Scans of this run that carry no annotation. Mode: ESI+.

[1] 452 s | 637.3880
147.122,594
178.143,339
205.085,339
207.062,386
209.066,546
216.102,311
249.098,301
265.108,876
286.106,434
305.098,481
337.005,311
339.129,330
375.091,434
401.664,669
413.213,339
414.233,311
420.030,339
428.097,320
436.227,424
437.202,386
453.111,575
471.206,632
472.661,386
512.207,462
513.075,311
555.803,999
577.414,424
583.028,386
591.301,377
593.289,349
594.335,886
614.305,528

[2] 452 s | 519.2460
100.055,568
149.026,999
163.080,293
166.123,284
231.131,687
237.024,302
253.167,367
266.118,347
268.114,348
268.236,302
270.130,431
299.160,348
338.097,275
356.175,284
356.237,898
362.704,632
364.231,302
370.323,376
374.189,394
374.223,422
409.192,348
420.320,476
429.957,302
430.202,302
438.189,339
438.218,669
459.045,458
460.242,275
461.125,339
461.142,367
473.230,556
475.248,302
478.192,284
479.175,302

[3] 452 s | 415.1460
98.099,108
119.085,182
125.094,83
135.120,117
145.066,77
149.024,85
159.040,117
165.085,94
167.107,242
168.145,128
171.091,105
182.045,105
190.168,105
198.062,91
207.074,102
219.121,102
219.178,134
231.021,139
231.181,83
250.231,88
251.221,145
263.092,85
273.154,80
285.110,83
287.078,80
289.068,999
289.085,154
290.080,122
291.112,80
304.158,125
333.144,111
333.164,88
375.119,194
375.179,481
375.199,130
375.214,255

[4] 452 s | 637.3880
129.064,391
186.083,272
208.063,354
213.115,436
286.135,272
299.130,245
302.142,245
325.108,282
339.126,372
357.170,263
359.138,245
367.183,245
377.105,282
403.128,381
406.113,472
407.125,263
411.117,336
414.203,999
431.153,327
453.119,351
461.301,391
479.771,263
493.291,254
538.253,309
550.369,254
563.312,272
591.220,327
591.279,391
592.289,672
602.348,436
619.267,636
619.430,345
622.226,254

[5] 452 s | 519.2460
83.052,408
149.022,999
157.024,526
160.038,354
163.081,408
182.119,505
190.103,483
208.074,612
220.168,516
222.159,333
238.156,387
239.132,451
239.192,473
241.165,376
243.108,580
246.125,354
247.099,483
251.086,591
265.113,459
276.186,462
277.176,387
285.010,365
299.084,398
315.029,752
321.128,398
334.163,398
354.134,354
382.114,602
396.186,365
437.099,398
447.290,462
502.296,419

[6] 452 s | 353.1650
83.054,95
91.055,95
93.072,111
123.083,100
139.044,119
145.066,201
151.083,87
155.074,113
179.078,103
201.111,100
206.158,127
215.001,84
231.113,416
231.121,121
265.159,119
265.176,95
267.124,108
271.117,87
271.149,129
272.150,90
272.163,122
279.157,145
282.126,92
296.262,127
307.187,180
309.237,119
313.170,129
313.188,999
313.199,494
313.214,135
317.092,103
317.184,145
335.150,119
335.183,100
336.278,103
353.169,211

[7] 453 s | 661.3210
207.070,547
215.090,180
235.100,103
247.096,98
265.111,999
336.205,113
366.157,85
375.168,136
413.137,228
433.227,316
434.146,162
448.253,113
457.268,103
471.159,110
473.185,108
475.997,108
485.183,136
487.172,85
488.229,80
543.350,77
569.171,90
574.994,82
590.837,116
592.839,552
602.373,108
603.096,85
621.020,85
621.180,128
627.223,126
627.363,82
631.498,105

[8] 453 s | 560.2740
89.066,414
160.087,999
179.037,443
180.181,985
219.139,885
229.046,528
245.036,557
245.170,443
247.086,448
289.139,913
309.176,400
319.224,471
321.132,685
347.283,414
369.101,428
383.343,742
387.236,514
388.206,642
389.168,557
428.328,813
433.220,443
443.315,585
461.144,400
472.240,571
494.880,685
515.255,598
524.264,500
525.304,856
543.224,514
551.294,971

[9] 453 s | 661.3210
150.026,103
207.062,145
215.099,424
216.084,134
217.111,156
263.132,110
265.108,625
297.224,166
310.218,106
334.278,166
463.421,149
478.190,127
480.196,216
521.292,209
523.281,163
537.136,152
539.127,159
539.156,315
539.174,106
541.047,117
547.240,198
562.358,145
573.345,187
611.265,106
617.254,110
626.216,173
627.223,124
643.315,262
644.254,120
661.317,999

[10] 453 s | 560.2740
148.050,486
149.024,486
191.137,813
207.069,657
209.139,395
210.145,384
230.114,644
265.107,694
265.118,999
283.077,373
296.153,429
297.083,406
310.824,406
355.071,474
369.225,621
371.116,395
374.206,610
389.156,779
401.208,587
413.168,440
414.208,406
433.223,361
439.243,576
441.311,418
452.957,768
457.741,373
461.242,666
520.220,452
525.302,440
531.273,723
542.229,576
543.272,452
551.285,711

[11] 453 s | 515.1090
135.089,54
149.024,312
149.036,88
171.009,87
203.045,50
207.065,455
208.070,116
229.047,999
230.046,51
247.059,93
349.105,43
367.110,383
367.123,374
368.111,60
368.123,61
395.076,134

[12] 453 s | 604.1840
157.053,77
189.057,47
207.069,133
208.072,60
355.077,89
413.123,999
414.116,85
414.129,110
604.190,45

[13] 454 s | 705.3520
167.041,345
238.152,749
265.110,546
283.129,321
294.226,440
353.249,500
357.226,440
364.097,476
364.126,416
379.143,369
385.221,333
388.214,333
423.203,404
429.134,369
445.097,975
485.261,345
496.249,345
529.342,559
542.187,416
555.834,844
556.227,381
564.089,321
568.138,428
624.275,345
629.303,392
631.721,392
640.845,333
641.372,428
663.017,476
678.356,345
682.233,999
682.491,440
687.326,500

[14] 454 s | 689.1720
149.018,388
149.024,577
155.128,382
156.107,426
207.062,866
207.074,455
208.061,602
237.084,999
251.095,602
265.113,705
275.185,587
289.203,808
293.112,382
301.084,485
396.267,470
424.202,529
439.105,573
445.224,426
446.045,485
477.194,446
501.245,411
518.709,426
521.258,500
555.314,411
584.793,500
585.271,397
590.309,866
597.533,426
614.323,543
615.305,691
626.275,411
636.351,411
645.325,397
660.895,411
673.296,411
675.955,411

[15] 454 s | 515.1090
149.019,77
149.028,123
171.005,70
207.066,379
229.048,999
230.051,54
367.106,174
367.124,201
368.120,78
453.270,44

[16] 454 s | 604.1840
207.056,49
207.066,112
207.078,54
265.111,87
355.076,58
355.087,168
413.121,999
413.135,439
414.128,243

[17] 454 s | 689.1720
133.087,36
165.054,24
207.061,76
207.071,38
229.049,44
251.098,78
289.183,29
295.242,25
301.105,24
323.150,29
405.181,24
425.097,26
439.117,42
483.131,38
484.189,30
509.208,26
532.248,33
549.501,62
552.027,36
561.310,26
565.292,47
577.984,45
584.216,25
585.221,54
595.829,50
614.179,33
622.802,35
625.270,24
627.357,25
643.303,31
649.237,117
671.424,31
672.260,32
672.339,34
676.679,26
689.182,999

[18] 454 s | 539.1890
87.045,165
145.112,127
173.079,138
175.110,211
207.065,423
217.107,199
229.057,600
247.061,497
247.073,628
261.072,238
261.093,273
262.088,134
265.099,526
265.112,999
275.165,258
293.099,296
293.113,386
301.114,515
305.087,151
315.091,196
315.121,437
315.134,855
316.139,164
316.152,193
319.147,142
376.283,158
399.138,211
453.100,152
453.119,514
454.125,277
457.127,142
499.223,254
499.310,165
504.423,134
521.265,146
521.354,146

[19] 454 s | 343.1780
72.044,311
78.981,311
106.064,910
121.070,477
123.030,304
133.100,422
147.048,366
163.117,344
164.084,544
175.079,366
181.082,366
189.091,389
200.099,289
201.058,511
202.087,999
204.032,444
205.088,333
209.026,333
214.100,500
220.070,977
226.878,300
234.119,266
239.140,300
252.169,300
261.213,422
262.156,477
262.168,289
273.147,278
283.067,411
283.088,300
285.155,688
309.100,311
326.203,289
326.221,504
332.861,322
343.174,600

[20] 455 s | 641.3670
99.086,493
141.076,345
148.935,353
207.068,674
231.122,271
242.159,370
265.096,296
265.114,312
311.173,600
317.178,296
331.114,641
355.100,649
421.124,345
422.209,608
459.366,452
464.706,263
475.280,253
498.257,452
515.214,288
519.185,263
529.415,616
529.876,641
535.158,304
542.216,279
555.059,255
559.158,296
580.275,271
585.255,288
601.289,999
606.356,320
620.323,320
632.331,312

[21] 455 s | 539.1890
99.042,120
149.026,709
185.071,125
189.053,100
207.065,217
210.191,114
229.044,118
229.056,97
231.035,131
232.142,142
247.057,186
252.126,136
261.075,322
261.091,398
265.104,999
265.115,941
266.114,372
274.133,145
275.053,133
282.066,153
293.139,122
301.113,487
315.130,286
317.085,111
323.170,136
391.652,114
415.685,106
435.257,133
453.119,448
453.141,103
454.125,161
457.201,128
499.247,100
505.199,97
505.303,103
521.395,100

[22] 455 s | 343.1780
81.070,314
83.089,239
97.101,214
98.096,223
108.053,214
112.104,268
115.052,294
131.090,268
153.060,285
154.099,383
165.077,357
183.145,321
183.161,250
189.063,232
200.082,294
208.135,250
220.949,366
222.113,321
227.085,999
243.180,464
250.021,357
256.183,312
261.131,232
262.035,223
262.081,357
262.221,481
263.147,276
265.141,241
281.194,223
287.167,223
298.226,232
308.131,232
326.159,374
326.283,232
328.143,490
343.181,281

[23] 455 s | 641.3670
207.074,515
208.068,410
209.084,358
229.054,905
232.000,326
241.169,946
248.104,999
265.107,326
266.113,442
287.163,336
319.160,526
331.068,315
331.199,326
339.133,481
367.285,389
413.313,358
418.180,347
430.260,473
464.205,347
481.116,347
497.352,494
507.174,358
519.300,358
543.159,631
546.325,442
550.285,494
605.271,389
614.322,389
622.664,368
623.383,389
624.445,589
625.323,578
633.268,431

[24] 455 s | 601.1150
89.060,60
189.074,62
207.064,107
221.118,91
248.104,59
265.098,70
265.113,167
266.094,65
266.119,58
287.089,56
287.114,61
305.102,599
306.122,163
319.169,56
343.710,64
395.060,78
395.081,154
411.226,91
413.124,164
413.136,95
414.120,82
435.107,223
453.112,999
453.132,374
454.120,243
471.002,105
502.127,71
533.697,87
547.323,70
560.221,61
560.330,55
561.120,75
561.267,70
590.230,54

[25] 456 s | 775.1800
207.068,22
222.160,12
229.051,45
265.117,17
266.109,7
291.215,7
315.204,10
351.191,7
401.328,7
411.142,10
413.128,18
435.085,7
453.133,26
459.303,7
465.107,7
481.268,9
490.247,8
511.217,9
523.122,8
523.134,12
551.175,7
578.782,8
581.172,11
582.630,7
592.231,7
601.180,9
623.605,7
640.289,7
641.168,7
659.205,10
719.330,7
723.356,7
732.132,7
734.195,9
748.945,10
775.185,999

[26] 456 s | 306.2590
83.086,101
83.091,86
100.113,127
118.062,67
125.107,993
126.113,165
135.085,83
139.980,65
142.140,189
144.090,144
145.099,83
148.073,76
149.018,65
159.111,93
162.131,167
163.071,72
163.079,69
173.098,148
179.092,76
179.181,74
190.170,86
192.100,88
203.146,79
207.114,109
213.058,65
217.101,123
218.031,62
222.103,81
224.213,999
225.119,144
225.218,127
226.088,153
260.245,139
262.089,137
271.204,130
289.085,69

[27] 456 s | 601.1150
143.106,43
149.029,58
157.108,42
171.009,44
173.133,44
207.064,199
211.163,53
229.043,41
229.053,59
229.065,44
247.057,61
247.072,62
265.094,45
265.107,172
265.118,124
287.085,70
305.098,340
305.123,48
351.235,42
395.078,272
413.116,48
435.104,86
453.115,999
454.113,145
454.132,136
455.189,41
487.885,49
489.093,41
556.322,60
560.132,51
570.830,47

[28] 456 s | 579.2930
149.123,204
192.138,216
195.108,227
207.050,227
207.066,999
229.053,518
265.104,690
265.113,880
277.133,210
281.170,257
281.186,231
341.079,210
359.159,238
366.211,289
374.251,199
391.211,199
392.125,221
413.117,524
413.132,356
414.128,352
416.257,204
434.293,255
453.127,301
480.241,199
506.043,238
550.284,556
562.287,223
562.304,327
570.284,652

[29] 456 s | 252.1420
80.970,167
91.050,183
107.091,282
121.106,792
127.122,502
128.068,167
130.050,228
152.068,312
155.082,167
164.114,183
165.022,487
165.111,228
170.076,183
171.116,654
178.074,365
180.088,343
182.036,251
182.095,982
183.051,175
184.120,335
189.169,213
193.109,396
194.061,289
196.103,241
196.113,375
203.180,388
208.055,784
208.111,297
209.120,594
209.130,167
210.067,183
223.107,228
236.148,335
237.147,999
238.153,175
238.161,367

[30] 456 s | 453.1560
105.034,854
110.064,483
133.106,403
138.131,531
149.023,483
150.102,580
161.078,419
165.011,531
166.119,531
167.076,660
170.156,419
189.052,500
191.112,403
207.067,612
216.115,419
228.163,822
229.156,580
233.096,515
252.150,483
255.064,500
265.234,483
283.172,757
291.130,419
295.188,999
324.152,515
329.172,419
341.049,451
366.170,435
370.266,854
371.065,676
373.197,419
389.280,612
403.731,531
412.184,612
413.214,435
435.237,860

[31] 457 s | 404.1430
107.089,93
121.066,150
135.076,80
138.101,108
149.023,999
156.062,93
162.109,93
181.100,130
193.125,170
207.065,442
207.074,389
208.066,152
217.073,96
221.119,150
221.131,118
224.246,118
243.071,101
249.153,108
263.140,135
265.156,116
265.171,140
267.165,745
272.093,103
275.192,81
279.111,101
284.141,93
295.150,387
296.165,396
306.165,84
322.206,91
358.174,93
363.210,93
386.207,130
387.210,108
387.237,160
387.276,89

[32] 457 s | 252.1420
78.041,228
79.054,495
81.067,552
95.091,837
97.065,276
106.066,238
106.081,352
108.046,228
108.089,305
109.106,466
109.898,228
115.018,457
119.088,738
123.109,257
133.100,228
147.049,228
155.088,219
159.117,247
160.116,247
163.116,314
170.096,228
173.095,247
182.099,485
188.106,428
193.076,542
194.095,371
195.103,419
196.074,219
196.103,371
207.114,400
214.912,238
222.076,409
225.145,257
234.130,552
237.154,999
252.142,599

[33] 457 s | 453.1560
127.105,346
138.072,475
149.024,593
150.019,465
161.122,317
175.142,386
185.056,307
189.055,316
189.064,285
191.009,762
207.103,376
208.142,801
209.100,317
227.094,267
234.123,307
240.123,514
247.057,465
250.155,356
259.194,287
269.145,326
283.232,999
301.158,425
304.199,297
309.120,267
325.115,297
325.145,415
328.104,455
328.165,415
353.174,346
361.243,287
366.218,386
370.349,297
391.188,406
393.216,287
435.268,297
436.212,465

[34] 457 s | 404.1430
100.111,127
103.060,111
109.063,151
139.082,107
142.174,117
149.026,999
151.051,97
175.102,87
188.112,94
191.075,174
193.125,264
207.064,840
211.898,299
215.141,205
221.115,376
224.034,91
224.105,94
224.233,205
241.122,241
243.096,249
243.144,164
250.128,144
259.105,91
261.175,91
266.126,101
267.130,174
267.155,440
267.180,127
268.172,87
277.152,221
295.163,283
332.197,91
365.132,107
369.183,154
387.227,131
395.722,104

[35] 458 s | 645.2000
80.954,116
87.048,113
149.025,347
157.050,178
189.060,162
207.069,999
208.065,197
215.093,431
229.050,415
240.119,113
247.096,151
248.114,108
251.095,213
251.109,113
265.102,249
265.114,646
266.105,170
345.248,105
355.071,159
395.112,276
404.255,108
413.127,743
435.107,102
453.163,105
471.175,205
476.123,145
483.348,97
542.667,94
569.149,198
569.169,110
569.684,108
587.122,110
587.187,116
605.299,97
627.212,186
635.268,110

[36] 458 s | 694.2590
87.049,199
149.033,181
161.075,115
171.065,896
176.067,140
177.118,160
189.082,140
207.064,738
236.172,107
242.118,145
247.121,778
265.107,999
265.121,219
266.116,169
267.122,160
287.154,134
289.223,208
321.125,98
323.946,160
331.263,122
347.068,128
352.142,104
355.074,122
455.087,134
488.009,214
489.050,107
534.290,160
537.125,119
551.217,110
593.065,131
606.728,113
658.843,166
659.234,166
676.659,104
677.194,128
694.250,808

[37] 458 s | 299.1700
131.087,59
145.102,999
146.106,94
147.112,42
157.100,54
169.101,66
284.179,62

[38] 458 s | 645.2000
100.116,115
157.052,79
169.089,43
175.066,44
207.063,167
207.073,217
215.090,55
229.048,64
247.087,92
252.127,43
265.108,999
266.111,121
292.121,45
297.041,68
317.308,50
355.083,63
413.123,270
418.245,72
421.165,63
422.159,70
424.193,109
439.338,66
471.167,155
472.170,75
541.161,52
563.092,65
581.130,66
582.142,50
584.311,74
587.170,73
602.271,66
608.903,53
627.220,139
628.219,46
636.831,92
645.192,133

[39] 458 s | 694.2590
149.022,132
171.064,359
171.072,132
172.068,84
172.076,109
186.088,87
189.082,115
207.065,221
207.076,437
208.071,182
215.093,102
247.117,319
247.136,80
265.108,999
266.115,113
296.207,76
351.101,76
368.241,102
395.137,147
397.005,74
433.219,78
453.184,252
458.256,215
467.127,95
469.189,85
545.200,154
567.352,80
581.283,80
595.143,106
596.948,85
613.179,85
632.319,104
634.352,115
652.259,82
659.255,115
688.691,109

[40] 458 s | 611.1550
207.067,209
207.082,72
211.094,105
227.131,65
241.194,61
265.107,999
265.120,354
266.107,236
347.073,85
423.151,69
423.181,71
423.202,248
437.216,198
438.216,80
453.112,609
454.114,119
455.137,59
462.153,60
471.166,416
471.190,64
472.153,55
493.157,68
511.156,241

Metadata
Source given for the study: cover crops
Preparation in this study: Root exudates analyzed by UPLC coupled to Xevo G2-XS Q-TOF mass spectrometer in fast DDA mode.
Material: root exudate
Dataset: CoverCrop RootExudates LCMS/MS DDA
